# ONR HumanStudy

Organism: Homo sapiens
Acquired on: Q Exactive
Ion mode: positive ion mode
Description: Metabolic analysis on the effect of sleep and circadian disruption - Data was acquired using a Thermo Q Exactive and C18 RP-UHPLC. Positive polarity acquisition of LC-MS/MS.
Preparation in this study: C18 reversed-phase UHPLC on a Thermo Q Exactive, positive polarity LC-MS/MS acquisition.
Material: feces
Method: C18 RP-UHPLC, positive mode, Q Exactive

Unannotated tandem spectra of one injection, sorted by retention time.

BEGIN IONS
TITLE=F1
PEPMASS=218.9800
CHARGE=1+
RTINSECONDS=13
218.984 100
214.980 1
208.963 1
202.971 2
201.974 4
200.973 12
196.968 1
192.987 2
191.990 5
190.989 17
190.953 1
182.961 1
172.978 2
163.994 1
162.994 2
153.010 1
134.999 2
102.970 1
84.960 6
END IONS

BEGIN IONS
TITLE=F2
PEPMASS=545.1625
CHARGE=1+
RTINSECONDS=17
425.113 7
366.109 15
365.105 100
335.081 7
317.071 6
313.061 4
307.070 7
306.073 19
305.071 64
275.065 4
263.062 9
257.051 3
247.050 7
246.052 16
245.050 69
232.034 4
227.040 15
211.029 4
203.055 12
185.032 10
173.030 8
161.031 5
155.019 4
145.050 4
143.019 7
127.041 5
97.029 4
85.028 8
END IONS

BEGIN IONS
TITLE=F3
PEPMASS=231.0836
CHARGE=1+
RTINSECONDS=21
231.084 100
214.143 9
214.111 5
200.131 4
186.112 6
168.102 7
168.065 7
143.090 5
142.086 5
140.071 5
130.050 6
128.070 5
126.091 9
120.066 6
116.071 6
114.055 4
104.071 4
102.055 4
99.044 5
98.060 4
87.044 6
86.096 6
86.060 5
84.081 7
84.044 10
74.060 4
72.081 7
70.065 9
END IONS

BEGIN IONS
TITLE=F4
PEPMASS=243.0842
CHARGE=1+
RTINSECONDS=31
243.084 100
226.144 28
225.074 25
207.065 16
198.149 36
191.971 20
181.050 30
179.070 23
161.961 23
155.070 27
153.055 17
149.961 24
145.966 25
143.034 23
140.049 14
137.062 14
126.093 14
125.961 18
121.066 20
120.966 37
118.088 14
116.072 14
109.065 34
100.076 21
90.948 23
87.045 16
72.938 13
70.066 15
END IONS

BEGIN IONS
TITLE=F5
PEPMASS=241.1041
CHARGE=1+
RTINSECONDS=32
241.104 100
225.078 6
224.095 8
223.059 11
217.963 9
195.064 8
194.947 10
191.972 14
181.049 11
179.072 8
167.072 7
161.961 14
155.072 7
153.056 7
149.963 10
145.968 10
137.060 9
125.962 6
125.098 9
109.066 6
107.086 7
99.045 7
95.050 9
90.948 8
87.045 6
84.082 6
83.050 6
70.066 8
END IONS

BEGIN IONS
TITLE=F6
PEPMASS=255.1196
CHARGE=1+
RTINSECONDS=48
237.076 4
236.938 17
232.934 5
231.933 25
215.057 8
214.923 12
213.923 100
203.938 9
201.923 16
183.912 16
69.071 4
57.071 5
55.935 14
END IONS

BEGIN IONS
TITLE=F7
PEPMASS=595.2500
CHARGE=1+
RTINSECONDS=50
335.829 3
205.097 34
189.076 6
188.071 100
146.062 14
146.051 3
END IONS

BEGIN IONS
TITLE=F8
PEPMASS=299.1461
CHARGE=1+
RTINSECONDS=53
293.954 48
282.100 48
226.957 100
211.062 61
208.948 58
181.051 60
175.121 76
167.072 87
151.077 63
139.040 58
127.077 88
123.045 79
110.072 43
109.102 59
109.065 60
105.044 45
99.044 76
95.086 80
83.086 48
81.070 65
81.034 50
76.930 38
74.055 54
71.086 63
70.065 70
67.055 68
57.071 84
END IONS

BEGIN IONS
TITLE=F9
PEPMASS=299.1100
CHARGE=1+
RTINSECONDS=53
299.114 100
246.081 4
237.850 3
222.810 3
197.141 3
167.071 6
167.035 3
136.063 5
127.088 3
127.077 5
123.118 3
122.885 3
121.066 3
109.102 4
107.050 3
101.060 5
99.045 5
97.102 4
95.086 6
95.050 5
89.060 3
83.086 4
81.070 3
71.086 4
67.055 3
56.965 3
END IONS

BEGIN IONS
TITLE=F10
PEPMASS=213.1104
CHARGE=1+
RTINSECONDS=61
213.110 100
195.101 12
195.068 9
172.954 8
168.140 9
167.070 15
165.994 9
155.072 8
153.056 9
151.075 13
151.039 16
149.098 9
149.060 11
137.060 10
125.060 20
123.082 10
121.065 10
116.965 12
109.065 12
107.085 13
99.045 9
97.066 9
95.049 13
90.948 15
88.076 15
72.938 9
72.082 9
55.935 19
END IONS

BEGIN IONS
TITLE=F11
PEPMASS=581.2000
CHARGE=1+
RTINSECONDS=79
304.089 20
303.085 100
285.078 3
163.041 8
151.039 28
139.039 22
127.040 5
123.045 10
END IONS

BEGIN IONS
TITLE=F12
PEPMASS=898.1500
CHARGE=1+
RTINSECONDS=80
602.298 4
496.051 5
476.048 5
363.018 6
362.012 6
345.002 33
343.997 100
343.705 4
325.005 13
314.997 5
264.980 5
252.983 4
249.010 4
139.040 7
139.030 3
131.138 3
98.053 4
64.035 3
END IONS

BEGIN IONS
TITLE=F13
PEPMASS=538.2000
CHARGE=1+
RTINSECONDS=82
304.088 20
303.085 100
303.054 5
193.052 3
181.052 5
151.039 26
139.041 5
123.044 8
END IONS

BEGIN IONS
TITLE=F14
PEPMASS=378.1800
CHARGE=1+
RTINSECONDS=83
200.100 6
199.097 50
182.090 11
181.086 100
121.065 5
85.028 4
END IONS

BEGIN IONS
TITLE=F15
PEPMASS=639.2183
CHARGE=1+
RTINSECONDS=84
383.140 6
291.090 5
218.104 9
217.097 66
171.093 3
145.084 11
144.081 100
139.039 7
END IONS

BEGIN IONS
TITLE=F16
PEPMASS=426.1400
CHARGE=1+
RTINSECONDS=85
294.093 6
293.091 29
292.090 13
291.086 12
226.116 4
225.110 27
223.094 11
209.074 3
208.072 3
207.068 4
167.060 10
166.058 13
165.055 20
151.041 4
149.052 5
148.048 8
147.044 12
141.044 31
140.042 48
139.039 100
133.065 41
125.049 11
124.048 26
123.044 56
END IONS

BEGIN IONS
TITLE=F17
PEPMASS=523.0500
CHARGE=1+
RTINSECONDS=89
363.022 20
346.011 7
345.006 41
327.000 7
325.000 31
324.119 5
323.148 8
323.114 13
317.014 6
304.092 5
303.085 100
291.090 5
266.998 16
264.979 31
256.977 5
252.980 28
238.967 6
228.982 6
212.986 14
210.971 9
194.977 7
181.051 12
165.092 5
165.056 6
151.041 24
139.039 25
123.044 58
85.029 6
END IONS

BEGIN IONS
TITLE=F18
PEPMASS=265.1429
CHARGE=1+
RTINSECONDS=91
247.133 61
229.122 40
217.122 34
211.112 31
203.107 66
201.128 49
187.112 57
175.112 60
175.075 100
173.132 30
173.096 28
165.091 57
161.096 52
159.117 46
159.080 45
157.101 31
147.080 41
145.101 34
135.081 92
131.086 28
121.065 37
119.086 59
113.060 29
111.044 32
109.065 36
105.070 41
95.049 38
69.034 32
END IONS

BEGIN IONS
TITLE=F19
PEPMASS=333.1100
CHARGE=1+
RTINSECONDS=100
333.115 100
288.098 4
281.137 5
276.113 3
275.109 23
181.087 3
168.074 8
167.070 71
138.063 6
137.060 65
99.044 4
95.049 2
END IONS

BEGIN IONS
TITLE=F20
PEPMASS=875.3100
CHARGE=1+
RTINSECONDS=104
502.161 24
501.158 100
501.090 4
501.056 3
398.151 6
397.146 27
END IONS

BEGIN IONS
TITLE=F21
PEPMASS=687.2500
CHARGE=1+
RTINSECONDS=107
503.171 4
502.162 30
501.158 100
498.158 7
309.132 3
307.120 9
185.081 26
153.056 7
97.029 3
END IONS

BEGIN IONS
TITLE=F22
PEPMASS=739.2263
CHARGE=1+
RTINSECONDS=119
462.146 28
461.142 100
455.106 7
431.139 6
303.053 7
301.072 22
234.053 5
205.047 10
END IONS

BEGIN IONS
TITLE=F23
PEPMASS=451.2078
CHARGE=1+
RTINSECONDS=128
421.188 11
394.220 15
393.209 73
348.152 25
347.148 93
346.139 13
329.137 30
303.127 10
301.106 20
297.111 12
271.101 12
193.086 23
181.086 76
181.050 11
179.070 10
176.079 15
175.075 100
168.076 12
167.070 98
163.075 10
155.070 37
153.055 14
149.060 18
147.082 10
147.044 34
137.060 39
123.045 14
121.065 10
END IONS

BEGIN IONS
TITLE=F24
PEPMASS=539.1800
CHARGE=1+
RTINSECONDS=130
539.183 100
477.180 5
329.083 12
283.154 5
281.141 4
250.119 6
249.111 41
234.089 2
233.080 2
232.072 9
219.104 3
193.088 2
187.077 3
185.045 5
181.087 2
181.049 14
176.041 2
175.077 2
175.037 36
167.072 7
163.077 2
161.061 2
153.056 5
139.040 2
137.061 3
123.045 4
85.029 2
73.029 2
END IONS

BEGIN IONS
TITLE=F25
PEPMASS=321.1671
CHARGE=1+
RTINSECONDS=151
305.178 37
305.141 76
245.141 37
227.130 49
181.086 70
177.094 42
165.093 38
153.091 52
149.096 50
137.060 44
135.080 54
125.098 63
123.081 63
123.044 35
119.086 47
111.082 55
109.065 62
107.085 49
99.044 100
97.066 40
95.086 35
95.050 63
93.070 51
81.070 47
71.050 34
69.070 69
69.034 50
59.050 71
END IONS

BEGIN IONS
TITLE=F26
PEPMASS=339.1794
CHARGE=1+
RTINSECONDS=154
339.183 100
323.189 6
321.173 8
267.156 11
240.083 12
195.101 5
181.086 5
167.070 7
153.091 10
149.098 6
139.076 7
137.096 6
137.060 10
135.081 11
127.075 6
125.096 9
125.060 5
123.081 10
119.086 6
111.082 8
109.065 10
107.085 7
99.044 15
95.086 6
95.049 9
93.070 6
81.070 5
71.050 5
END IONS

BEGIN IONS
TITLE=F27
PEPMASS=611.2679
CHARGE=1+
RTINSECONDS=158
447.355 4
282.161 3
281.153 18
205.088 4
205.050 3
188.118 4
187.112 24
181.050 22
173.062 3
169.052 4
167.072 3
161.097 6
151.039 18
147.081 11
133.065 24
127.041 3
108.052 9
107.049 100
97.029 4
85.029 4
END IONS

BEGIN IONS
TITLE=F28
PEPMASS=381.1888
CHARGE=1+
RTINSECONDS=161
381.193 100
365.194 11
363.184 7
347.186 4
271.059 5
267.124 7
265.141 5
265.105 6
228.042 6
225.110 12
181.050 5
167.069 8
165.091 6
153.091 5
137.096 4
135.081 7
133.086 4
125.097 4
123.081 5
123.043 13
121.101 4
109.065 7
107.085 5
107.049 5
99.044 14
95.049 7
93.070 4
89.060 9
END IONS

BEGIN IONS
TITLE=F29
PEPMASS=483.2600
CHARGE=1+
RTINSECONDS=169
483.255 100
466.253 4
465.253 8
367.178 8
325.168 4
307.155 4
281.138 7
251.128 8
225.113 4
223.098 11
211.096 4
181.052 9
167.071 4
165.093 9
149.097 4
139.077 7
137.061 7
135.081 6
125.097 7
123.043 7
111.081 8
110.072 4
109.066 9
99.045 9
95.086 4
93.070 8
89.060 9
85.065 4
END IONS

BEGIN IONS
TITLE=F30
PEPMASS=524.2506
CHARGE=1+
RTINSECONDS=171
447.355 5
343.102 8
327.158 12
325.092 7
221.117 10
209.084 4
207.101 15
199.060 7
184.073 42
181.049 100
177.093 6
169.049 26
167.072 4
165.093 5
164.080 8
163.075 68
155.072 5
151.077 4
149.062 9
138.065 6
137.060 59
131.049 29
121.066 6
108.053 6
107.049 59
95.050 3
END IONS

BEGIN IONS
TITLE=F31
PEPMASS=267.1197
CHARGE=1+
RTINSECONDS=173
249.151 100
249.115 78
231.137 84
209.117 77
191.107 81
189.127 44
181.122 81
173.096 52
171.117 53
163.111 54
149.096 44
145.101 70
135.080 46
131.087 42
125.096 45
123.080 62
121.101 57
119.086 43
111.080 44
109.065 56
107.085 50
101.060 46
99.044 100
95.085 47
95.049 53
93.070 51
81.070 49
71.049 46
END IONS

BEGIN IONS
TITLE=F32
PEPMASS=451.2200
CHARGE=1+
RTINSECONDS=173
435.242 61
433.224 52
393.194 51
335.152 60
255.101 100
209.082 66
184.073 96
181.049 95
167.071 72
165.093 50
153.093 49
151.076 54
149.098 50
137.061 64
125.098 52
123.082 62
111.081 52
109.065 67
107.086 55
103.040 56
99.044 88
95.086 51
95.050 65
93.071 49
93.056 71
89.060 77
81.071 51
59.050 61
END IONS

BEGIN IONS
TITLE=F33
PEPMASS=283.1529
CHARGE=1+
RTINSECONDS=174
283.151 100
266.147 11
265.143 51
249.148 11
247.132 28
231.138 18
224.136 7
223.133 39
205.122 26
191.107 12
173.096 7
171.117 9
165.091 7
163.111 8
149.096 7
145.101 7
137.096 13
123.080 8
119.086 7
109.065 10
107.086 7
101.060 22
99.044 42
97.065 9
95.085 8
95.049 10
93.070 8
71.049 9
END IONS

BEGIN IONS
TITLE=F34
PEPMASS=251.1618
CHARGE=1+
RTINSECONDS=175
251.166 100
235.133 9
233.153 11
229.075 9
217.122 9
175.112 9
147.117 9
145.101 10
137.096 8
135.081 8
133.101 11
125.096 7
125.060 8
123.080 10
121.101 7
121.065 9
119.086 11
109.101 7
109.065 15
107.086 14
105.070 8
99.044 16
95.086 13
95.049 9
93.070 12
85.065 7
81.070 12
71.049 10
END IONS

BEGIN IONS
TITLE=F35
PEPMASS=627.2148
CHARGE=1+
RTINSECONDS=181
627.217 21
415.141 3
333.067 4
249.077 4
209.083 7
207.065 16
206.051 13
205.047 100
191.073 8
181.050 14
167.070 17
161.061 6
151.039 18
149.061 4
133.066 4
123.044 3
107.050 8
89.060 6
END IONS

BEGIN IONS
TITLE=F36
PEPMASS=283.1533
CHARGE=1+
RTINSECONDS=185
283.151 60
265.143 73
247.132 32
227.128 16
205.122 22
183.104 23
163.112 30
147.081 21
137.096 28
125.096 16
123.080 28
121.101 18
119.085 16
111.080 19
109.101 26
109.065 32
108.052 21
107.086 24
107.049 100
101.060 19
99.044 66
97.065 20
95.085 25
95.049 20
93.070 30
85.065 19
81.070 20
71.049 21
END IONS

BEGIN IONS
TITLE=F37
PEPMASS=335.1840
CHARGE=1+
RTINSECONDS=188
335.188 100
317.178 3
175.115 3
165.091 3
153.091 3
151.077 3
149.098 3
141.091 3
135.081 5
133.101 3
127.076 5
125.096 7
123.081 5
121.065 4
119.086 3
111.081 4
109.066 5
107.086 5
105.070 3
99.045 6
97.065 3
95.085 4
95.049 4
93.070 4
85.065 4
83.049 3
81.070 4
71.049 4
END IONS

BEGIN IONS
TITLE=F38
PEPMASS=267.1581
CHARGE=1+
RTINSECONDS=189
267.156 100
249.148 24
233.154 18
209.117 26
191.107 16
183.102 36
170.057 22
167.070 17
161.060 23
151.074 19
137.096 17
127.112 18
125.060 23
123.081 29
123.042 19
121.101 17
119.086 17
109.065 23
107.085 18
101.060 19
99.044 29
97.065 14
95.085 23
95.049 15
93.070 14
85.065 17
81.070 23
71.049 15
END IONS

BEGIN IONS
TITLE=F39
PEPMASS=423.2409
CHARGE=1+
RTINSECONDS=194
423.239 100
230.055 9
167.070 6
165.091 9
163.112 5
153.091 8
149.096 5
143.107 5
135.080 6
133.086 6
127.075 7
125.096 12
123.080 9
123.042 6
119.086 6
111.080 8
109.065 12
107.086 10
99.044 15
97.065 6
95.085 8
95.049 9
93.070 5
89.060 11
85.065 6
81.070 6
71.049 6
59.050 6
END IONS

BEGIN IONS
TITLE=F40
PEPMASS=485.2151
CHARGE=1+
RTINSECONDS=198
183.102 100
179.109 36
167.108 40
165.091 80
163.114 36
153.091 60
151.113 36
149.096 46
143.108 36
139.077 37
137.098 42
135.082 42
133.103 39
127.076 61
125.098 91
125.061 41
123.080 63
111.081 44
109.102 38
109.066 83
107.086 74
99.044 82
97.102 39
97.065 52
95.086 41
95.049 56
93.070 54
71.050 39
END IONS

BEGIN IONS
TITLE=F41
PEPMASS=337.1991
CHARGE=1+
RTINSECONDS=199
337.204 100
319.195 6
209.117 5
165.090 9
163.112 5
153.093 7
149.096 6
143.107 9
137.096 5
135.081 6
127.112 6
125.096 12
125.060 5
123.082 9
119.087 5
111.082 5
109.102 5
109.065 10
107.086 10
107.049 5
99.044 8
97.065 6
95.085 8
95.049 8
93.070 5
85.065 6
81.070 6
71.049 7
END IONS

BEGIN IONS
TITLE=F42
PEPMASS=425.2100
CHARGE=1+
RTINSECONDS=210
351.214 93
209.079 80
183.102 49
167.107 44
165.091 49
163.112 41
153.091 56
149.096 55
135.081 44
133.101 44
127.076 40
125.096 85
125.060 43
123.081 73
121.101 43
111.080 43
109.065 66
107.086 73
99.044 100
97.065 40
95.085 65
95.049 57
93.070 50
85.065 99
83.049 42
81.070 39
71.049 46
59.050 93
END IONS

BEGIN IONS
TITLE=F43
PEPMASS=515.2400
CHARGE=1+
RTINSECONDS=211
515.245 100
453.246 25
447.347 14
209.117 23
183.102 24
167.109 19
165.091 19
163.114 18
153.091 21
149.096 19
145.101 16
143.107 16
127.113 17
127.075 16
125.096 37
123.081 22
121.101 20
119.086 16
111.080 16
109.101 15
109.065 22
107.085 29
99.044 31
97.065 16
95.086 19
95.049 21
93.070 18
71.049 16
END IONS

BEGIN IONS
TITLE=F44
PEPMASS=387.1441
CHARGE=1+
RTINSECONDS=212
387.149 65
351.222 64
337.107 43
277.215 54
209.117 51
183.102 48
167.107 53
167.070 85
165.128 51
163.112 41
149.098 43
147.117 50
137.060 54
125.096 98
123.080 53
121.101 52
111.080 59
109.101 58
109.065 40
107.086 73
99.080 45
99.044 100
97.065 48
95.086 70
93.070 58
83.086 42
81.070 80
71.049 41
END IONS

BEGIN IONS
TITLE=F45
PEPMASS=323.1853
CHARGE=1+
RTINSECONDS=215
323.182 100
307.194 23
305.178 24
289.184 24
215.127 19
161.098 17
153.091 29
149.097 27
139.075 19
137.096 23
135.081 26
133.101 17
125.098 27
123.080 29
121.101 23
119.086 22
109.101 17
109.065 23
107.086 26
99.080 22
99.044 33
97.065 19
95.086 36
95.049 17
93.070 27
83.049 20
81.070 28
71.050 18
END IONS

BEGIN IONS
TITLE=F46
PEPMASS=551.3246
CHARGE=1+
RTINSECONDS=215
551.320 100
435.244 13
426.275 18
335.188 13
301.189 20
245.138 14
227.131 25
207.103 12
184.073 16
167.072 15
165.092 12
153.093 11
151.077 12
149.096 15
143.108 10
137.060 19
135.082 11
125.096 32
123.082 12
109.102 13
109.065 14
107.086 20
99.044 14
95.049 16
93.071 13
85.066 11
81.071 11
59.050 14
END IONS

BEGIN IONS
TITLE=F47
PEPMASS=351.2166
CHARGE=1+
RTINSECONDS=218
351.220 100
333.205 32
315.195 17
293.174 25
209.117 57
195.102 18
189.127 21
183.102 29
167.106 18
165.091 16
153.091 17
149.096 25
147.117 18
139.076 16
135.081 20
125.096 43
125.060 17
123.080 25
121.101 16
119.086 16
111.080 20
109.101 14
109.065 22
107.085 30
101.060 22
99.044 58
95.086 15
93.070 17
END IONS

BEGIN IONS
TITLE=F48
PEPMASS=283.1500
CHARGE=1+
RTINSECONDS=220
283.151 100
267.163 15
249.148 10
218.154 16
163.111 10
149.097 11
141.091 10
133.103 11
125.098 15
123.080 18
121.101 16
119.086 13
111.081 12
109.066 16
107.085 23
107.049 13
99.080 21
99.044 24
97.065 18
95.085 22
95.049 14
93.070 17
85.065 12
83.049 19
81.070 25
71.086 16
71.049 12
69.071 10
END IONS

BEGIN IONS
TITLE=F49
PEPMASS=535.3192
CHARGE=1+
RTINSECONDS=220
335.187 36
251.129 42
245.138 44
227.131 58
189.114 38
153.091 57
149.096 55
143.109 42
137.060 100
135.081 49
133.103 37
125.096 100
125.061 43
123.080 52
121.101 45
119.087 38
109.101 45
109.065 54
107.086 74
99.044 62
97.102 39
97.065 47
95.086 46
95.050 39
83.050 41
81.070 58
71.050 43
59.050 71
END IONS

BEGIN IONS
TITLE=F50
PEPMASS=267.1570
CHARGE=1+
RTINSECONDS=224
267.156 100
249.148 15
245.047 21
209.120 12
167.107 11
165.127 18
159.119 12
149.132 13
149.096 11
133.101 13
127.112 10
125.098 11
123.080 12
121.101 16
119.086 11
111.080 16
109.101 12
109.065 13
107.086 22
99.080 15
99.044 14
97.065 14
95.085 22
93.070 25
85.065 13
81.070 27
71.049 11
67.054 17
END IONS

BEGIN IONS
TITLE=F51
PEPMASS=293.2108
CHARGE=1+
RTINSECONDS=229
293.214 84
277.220 71
275.204 66
163.112 51
151.112 77
149.096 58
147.117 50
145.101 44
137.096 39
133.101 51
127.112 54
125.096 64
125.060 56
123.080 55
121.101 58
119.086 60
109.101 48
107.085 89
105.070 56
99.080 76
97.101 43
95.085 100
93.070 73
83.086 43
81.070 70
71.086 69
71.049 48
67.054 55
END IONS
